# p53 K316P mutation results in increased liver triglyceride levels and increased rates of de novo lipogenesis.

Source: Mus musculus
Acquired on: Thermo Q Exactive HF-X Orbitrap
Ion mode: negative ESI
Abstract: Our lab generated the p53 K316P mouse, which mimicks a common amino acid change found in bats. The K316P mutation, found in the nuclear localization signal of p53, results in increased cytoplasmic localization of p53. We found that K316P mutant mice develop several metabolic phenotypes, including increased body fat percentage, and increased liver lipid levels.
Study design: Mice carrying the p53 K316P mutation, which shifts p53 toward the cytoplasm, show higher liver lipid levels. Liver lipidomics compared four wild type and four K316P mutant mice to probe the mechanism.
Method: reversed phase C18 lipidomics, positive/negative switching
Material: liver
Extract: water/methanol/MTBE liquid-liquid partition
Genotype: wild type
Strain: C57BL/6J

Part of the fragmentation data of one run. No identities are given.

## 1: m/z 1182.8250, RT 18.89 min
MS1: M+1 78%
92.801:87 133.610:93 208.476:90 229.001:88 239.698:98 386.488:90 496.384:92 687.114:100

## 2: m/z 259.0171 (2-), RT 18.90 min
59.731:1 65.080:1 143.011:10 163.017:2 165.362:1 189.016:2 192.988:1 211.016:2 213.014:27 217.568:1 217.893:3 227.775:1 239.015:6 257.004:2 259.017:100

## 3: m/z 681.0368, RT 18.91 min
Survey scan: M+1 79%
61.004:88 299.833:42 420.413:45 607.986:55 681.038:100

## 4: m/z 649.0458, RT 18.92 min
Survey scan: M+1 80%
61.000:28 61.003:24 302.235:20 349.983:17 351.063:15 417.000:14 435.023:31 469.075:14 484.273:13 649.044:100

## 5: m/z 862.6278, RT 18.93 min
142.063:58 180.198:63 213.014:100 347.260:62 383.980:64

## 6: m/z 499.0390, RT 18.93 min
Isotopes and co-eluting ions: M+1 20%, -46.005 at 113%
92.056:16 154.913:21 215.264:100 262.274:20 269.282:20 297.334:18 346.973:20 453.032:71

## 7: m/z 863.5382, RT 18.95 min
60.920:22 60.923:23 75.976:14 84.908:15 91.995:18 129.063:15 213.015:36 215.066:100 215.092:36 337.106:18

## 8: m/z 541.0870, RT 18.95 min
60.920:22 65.907:15 212.131:14 213.014:63 215.072:100 268.978:12 362.367:18 497.096:80

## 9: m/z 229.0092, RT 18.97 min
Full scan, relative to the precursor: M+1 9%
229.009:100

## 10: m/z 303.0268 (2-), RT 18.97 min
59.193:9 61.007:21 61.945:9 84.619:9 92.255:9 96.058:12 214.784:89 214.992:11 216.991:12 257.022:100 282.981:13

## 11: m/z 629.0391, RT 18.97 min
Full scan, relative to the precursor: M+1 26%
61.007:21 67.010:10 90.127:10 96.109:9 151.187:9 189.922:11 214.776:100 518.804:11 629.039:70

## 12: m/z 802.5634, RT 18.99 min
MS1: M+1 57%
61.005:100 87.070:38 135.899:32 204.863:34 236.045:35 337.213:40 388.283:42 633.872:47 773.910:43
